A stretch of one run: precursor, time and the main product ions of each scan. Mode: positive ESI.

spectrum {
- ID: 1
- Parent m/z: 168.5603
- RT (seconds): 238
mz	Rel. Int.
105.033	100
106.039	10
114.046	13
130.998	12
133.015	9
151.029	9
155.038	9
157.032	9
157.046	17
160.983	6
161.011	12
163.030	7
166.057	35
}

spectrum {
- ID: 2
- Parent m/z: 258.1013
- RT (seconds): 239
mz	Rel. Int.
77.042	2
99.082	3
104.882	3
105.033	23
112.989	2
115.005	3
117.088	6
118.095	6
133.017	2
145.072	5
149.008	2
160.991	6
163.024	3
163.075	16
164.080	19
166.057	2
179.001	18
180.005	3
191.062	4
197.012	46
197.081	18
198.019	4
206.088	19
209.015	2
209.067	6
214.984	3
215.022	53
231.127	2
233.036	3
238.042	2
239.153	2
240.139	3
246.071	2
255.053	3
258.101	100
}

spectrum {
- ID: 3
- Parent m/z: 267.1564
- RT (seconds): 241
mz	Rel. Int.
83.088	6
105.032	5
128.024	7
133.066	4
147.079	4
154.995	6
159.115	9
164.065	6
167.057	5
171.031	3
182.038	4
183.099	3
201.018	4
207.037	5
212.095	4
222.880	5
233.112	7
243.160	4
246.045	3
267.158	100
}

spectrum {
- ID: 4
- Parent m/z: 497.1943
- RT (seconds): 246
mz	Rel. Int.
89.060	4
141.066	4
176.117	4
183.138	5
204.066	3
207.054	4
208.112	4
219.080	4
221.057	6
225.163	5
257.102	7
257.126	4
259.093	11
261.109	100
262.110	12
262.165	4
309.248	3
318.020	4
318.987	4
337.102	6
339.145	4
354.228	3
377.158	4
378.180	5
381.293	4
401.195	6
420.176	4
437.103	4
437.178	11
438.186	4
455.207	5
467.029	5
495.268	6
495.287	8
495.334	3
497.193	39
}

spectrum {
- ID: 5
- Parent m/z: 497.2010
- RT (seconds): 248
mz	Rel. Int.
115.057	3
117.067	4
121.030	3
131.084	6
132.047	3
137.060	3
140.083	4
148.080	5
163.120	3
175.111	3
204.141	3
218.055	3
236.065	3
247.105	3
253.149	3
259.093	100
260.098	17
261.110	44
262.114	5
263.098	3
263.213	5
264.055	4
295.080	4
341.095	3
377.153	6
414.023	3
437.181	6
447.141	6
450.008	3
476.209	4
480.293	4
482.200	4
493.034	4
495.211	4
495.261	4
497.196	25
}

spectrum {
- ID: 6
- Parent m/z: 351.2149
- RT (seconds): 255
mz	Rel. Int.
114.097	3
149.055	4
151.110	2
157.122	3
167.106	3
181.043	3
197.013	4
200.988	3
205.926	5
216.019	3
233.040	2
233.083	5
251.124	5
273.108	3
298.140	3
327.085	6
329.962	2
331.152	3
347.129	3
349.195	11
349.271	3
351.212	100
}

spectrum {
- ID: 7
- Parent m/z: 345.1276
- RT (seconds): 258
mz	Rel. Int.
83.085	9
105.034	22
106.036	7
110.070	11
113.066	10
125.097	12
149.060	6
151.117	7
153.022	6
163.074	100
164.076	23
164.119	6
179.071	12
193.123	7
211.131	11
217.038	7
224.152	5
231.118	7
238.066	7
240.237	6
251.123	7
261.101	5
273.162	5
275.199	5
280.194	7
305.129	7
310.203	5
326.193	5
343.181	5
345.127	88
}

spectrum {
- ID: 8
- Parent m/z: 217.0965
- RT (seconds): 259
mz	Rel. Int.
105.033	12
147.990	4
179.007	5
201.081	4
204.056	9
215.021	7
217.099	100
}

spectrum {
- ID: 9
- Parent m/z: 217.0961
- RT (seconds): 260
mz	Rel. Int.
90.978	5
105.038	22
125.078	14
137.062	9
152.085	6
154.945	5
161.130	6
179.004	10
185.047	6
186.107	10
195.052	9
197.013	18
204.034	8
205.074	6
206.093	6
206.832	5
211.020	8
211.205	9
217.099	100
}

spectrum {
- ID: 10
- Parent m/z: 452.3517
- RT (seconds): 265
mz	Rel. Int.
95.088	8
140.045	10
155.078	10
159.135	8
162.065	10
193.127	10
195.080	9
201.008	9
202.036	9
205.086	9
226.152	14
233.094	10
262.112	8
263.074	8
267.019	12
267.159	9
282.195	9
284.983	10
287.832	8
292.061	8
298.233	12
302.178	8
321.231	8
348.175	12
360.085	10
361.301	8
412.074	9
420.173	9
433.265	9
434.258	8
436.302	8
449.165	13
450.176	9
450.249	15
450.349	8
452.353	100
}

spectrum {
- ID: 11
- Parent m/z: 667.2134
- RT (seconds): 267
mz	Rel. Int.
337.103	58
338.109	18
339.109	3
353.099	100
354.105	23
355.106	2
}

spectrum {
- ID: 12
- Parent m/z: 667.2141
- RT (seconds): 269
mz	Rel. Int.
121.102	2
167.816	2
245.070	2
253.884	3
293.086	3
304.181	3
310.116	2
333.197	2
336.240	2
337.104	54
338.111	8
351.190	4
353.098	100
354.104	18
355.100	4
355.170	4
357.159	2
392.170	2
395.192	3
398.125	2
451.230	2
525.193	2
530.979	2
580.586	2
593.158	2
627.390	18
628.389	7
629.383	2
629.432	2
638.364	2
665.406	3
}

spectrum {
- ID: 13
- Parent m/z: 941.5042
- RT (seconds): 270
mz	Rel. Int.
120.989	3
197.097	3
197.132	2
300.179	2
333.170	2
333.201	3
334.199	2
337.105	100
338.107	18
339.111	3
354.865	3
382.937	2
627.387	67
628.388	25
629.397	10
645.393	2
941.503	9
}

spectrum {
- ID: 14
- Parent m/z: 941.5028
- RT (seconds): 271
mz	Rel. Int.
141.084	5
166.923	5
255.161	5
271.024	4
325.206	4
333.200	5
335.207	5
336.194	6
337.104	100
337.685	5
338.113	18
339.111	5
355.215	5
358.075	4
377.083	6
447.247	5
521.790	5
522.858	6
523.937	4
542.622	6
573.228	4
591.811	4
595.495	5
613.168	5
627.282	5
627.387	68
628.324	7
628.393	27
629.409	5
636.382	5
867.155	7
881.410	5
881.940	6
900.301	7
923.125	4
941.492	10
}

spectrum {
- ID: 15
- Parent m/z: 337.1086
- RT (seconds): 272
mz	Rel. Int.
95.052	1
97.101	1
106.036	1
119.086	1
127.037	1
127.111	1
165.052	1
193.075	1
225.062	1
237.151	1
245.031	1
293.151	1
295.209	1
298.718	1
306.182	1
317.213	1
335.151	1
335.218	13
337.105	100
}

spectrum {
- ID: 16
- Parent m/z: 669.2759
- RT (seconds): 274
mz	Rel. Int.
84.047	9
120.079	8
141.075	7
143.083	7
154.075	7
161.110	13
169.102	12
180.106	10
199.142	12
209.144	8
227.140	14
247.132	7
257.132	9
283.112	8
283.156	9
293.078	7
298.867	8
337.105	74
338.102	24
338.769	8
353.096	36
354.223	9
385.749	9
393.971	9
429.185	11
439.994	9
455.309	8
489.204	15
493.034	8
549.225	25
582.356	7
584.898	9
599.005	7
609.243	34
610.264	10
669.268	100
}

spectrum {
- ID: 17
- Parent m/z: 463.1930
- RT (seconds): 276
mz	Rel. Int.
114.078	7
126.105	6
145.099	6
166.032	7
173.119	5
175.146	9
181.093	4
181.120	5
200.930	4
208.831	7
215.176	5
228.101	6
250.952	4
253.179	5
266.157	5
269.193	5
273.143	6
295.176	4
315.192	7
321.199	4
347.026	6
375.135	4
396.909	6
403.173	6
403.265	7
414.015	5
419.193	5
425.295	5
427.979	5
443.215	5
443.320	5
453.376	5
461.224	9
461.258	10
461.383	7
463.194	100
}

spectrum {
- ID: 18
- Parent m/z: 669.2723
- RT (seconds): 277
mz	Rel. Int.
121.060	7
131.083	5
141.070	12
149.054	6
157.090	8
166.079	7
169.084	7
173.062	7
181.101	9
187.102	11
223.090	6
227.142	21
246.078	13
248.094	8
291.188	6
297.101	6
325.112	6
337.110	28
353.105	10
353.231	8
355.121	5
363.022	6
368.871	5
370.219	7
405.111	7
429.196	11
430.135	6
489.214	13
546.201	6
549.221	23
609.230	13
610.254	8
628.034	7
667.372	15
667.763	7
669.279	100
}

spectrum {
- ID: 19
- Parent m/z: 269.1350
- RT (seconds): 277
mz	Rel. Int.
99.082	4
125.056	5
154.961	3
183.033	7
187.112	6
195.099	6
200.082	3
202.096	4
224.093	3
229.984	3
231.153	4
236.271	4
236.933	6
237.188	3
250.169	3
253.176	4
266.808	3
267.158	11
269.138	100
}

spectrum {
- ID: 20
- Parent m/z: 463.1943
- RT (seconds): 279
mz	Rel. Int.
99.045	3
137.053	3
145.102	3
151.149	3
153.026	2
183.095	3
191.142	5
221.116	3
241.110	3
245.118	3
252.137	2
259.125	2
262.123	3
283.230	3
293.205	4
321.722	3
327.694	4
337.012	2
340.195	4
347.110	16
348.107	2
363.207	3
364.984	3
370.864	2
373.070	3
383.185	5
389.278	3
399.143	2
407.293	3
416.185	3
417.296	3
444.774	2
460.267	2
461.254	6
461.325	8
463.194	100
}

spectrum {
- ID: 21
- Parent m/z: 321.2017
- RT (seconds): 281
mz	Rel. Int.
94.982	3
115.968	2
137.099	3
149.055	3
149.095	2
165.051	3
166.956	3
168.060	4
176.130	2
178.077	2
191.975	2
196.112	2
204.076	3
215.020	2
225.849	2
226.071	2
226.111	3
235.054	2
235.148	2
244.059	2
245.113	6
245.156	3
261.110	2
268.259	4
276.175	3
298.832	2
302.193	2
304.218	4
313.107	3
317.086	3
319.128	3
319.157	4
319.187	28
321.204	100
}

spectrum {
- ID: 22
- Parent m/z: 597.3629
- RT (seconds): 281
mz	Rel. Int.
82.869	7
99.987	7
168.008	6
179.099	7
180.100	100
181.104	16
230.139	6
259.096	6
259.152	7
271.315	6
275.209	8
305.179	26
306.191	12
337.102	14
338.103	8
348.223	7
351.192	12
353.236	6
363.157	11
366.111	7
369.169	7
379.231	6
381.225	6
381.322	7
393.219	8
405.716	8
423.144	7
471.244	6
475.664	7
486.246	7
489.969	7
546.753	7
582.578	7
595.310	15
595.348	16
597.360	71
}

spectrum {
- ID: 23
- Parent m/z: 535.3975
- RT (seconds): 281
mz	Rel. Int.
111.080	8
125.096	8
143.110	9
149.054	7
151.120	12
153.094	10
195.895	7
199.148	7
217.165	7
233.132	13
250.172	8
269.134	26
270.129	7
277.161	7
285.045	7
289.097	16
289.147	18
291.163	7
291.194	7
307.181	9
322.241	7
331.111	7
331.182	7
340.236	8
365.146	9
375.225	8
435.267	8
442.178	9
455.085	7
463.254	10
516.237	8
516.323	7
520.227	10
533.315	17
533.388	22
535.392	100
}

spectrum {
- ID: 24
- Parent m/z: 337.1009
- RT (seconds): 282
mz	Rel. Int.
85.102	1
91.055	1
105.030	1
133.058	1
149.062	1
150.062	1
163.076	1
167.154	1
179.088	1
186.112	1
194.044	1
196.935	1
219.019	1
242.059	1
253.052	1
265.103	1
269.136	4
270.125	1
317.210	1
318.184	1
319.226	1
320.207	1
325.087	1
335.218	16
337.105	100
}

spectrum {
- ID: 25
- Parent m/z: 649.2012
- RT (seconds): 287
mz	Rel. Int.
249.144	3
252.074	2
319.184	4
335.089	14
335.217	4
336.092	4
337.103	100
338.107	20
582.287	2
}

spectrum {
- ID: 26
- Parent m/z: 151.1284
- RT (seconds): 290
mz	Rel. Int.
105.046	10
122.101	10
133.008	9
135.104	37
138.990	14
149.026	7
151.132	100
}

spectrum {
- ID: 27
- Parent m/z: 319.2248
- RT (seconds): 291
mz	Rel. Int.
85.063	10
91.055	7
139.075	7
149.062	14
159.012	5
183.174	9
189.112	11
195.123	7
215.025	5
271.106	6
276.111	8
277.018	5
281.250	6
288.001	7
317.175	15
319.223	100
}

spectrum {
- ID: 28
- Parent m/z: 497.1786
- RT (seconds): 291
mz	Rel. Int.
81.033	6
97.064	6
120.079	8
125.064	7
129.052	12
133.081	7
161.124	6
193.119	10
207.138	6
223.167	6
242.179	9
245.190	8
258.104	6
260.091	6
261.103	7
261.180	8
277.067	12
281.182	6
313.209	6
336.186	6
337.198	7
364.035	6
401.082	6
403.235	6
459.283	8
463.323	6
476.331	7
481.345	9
494.313	10
495.150	9
495.200	9
495.236	8
495.306	12
495.381	6
495.488	6
497.182	100
}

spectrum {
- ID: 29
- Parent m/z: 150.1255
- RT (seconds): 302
mz	Rel. Int.
105.034	7
106.036	1
107.078	1
131.917	1
134.094	2
135.105	13
136.102	1
150.128	100
}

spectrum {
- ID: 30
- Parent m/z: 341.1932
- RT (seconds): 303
mz	Rel. Int.
84.900	10
91.055	7
93.069	6
105.030	15
105.852	13
106.035	9
115.073	7
122.037	7
127.037	7
153.092	6
163.075	100
164.062	7
164.081	6
186.105	8
189.111	10
201.088	10
203.169	9
211.141	8
229.074	6
232.992	7
245.079	6
266.887	6
268.190	9
269.120	5
281.136	6
295.165	5
302.149	5
317.033	8
317.091	7
322.253	8
328.124	10
339.107	52
339.218	6
339.659	7
341.189	23
}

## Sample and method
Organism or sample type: Homo sapiens
Acquired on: maXis
Material: feces
Project: Danone fermentation study
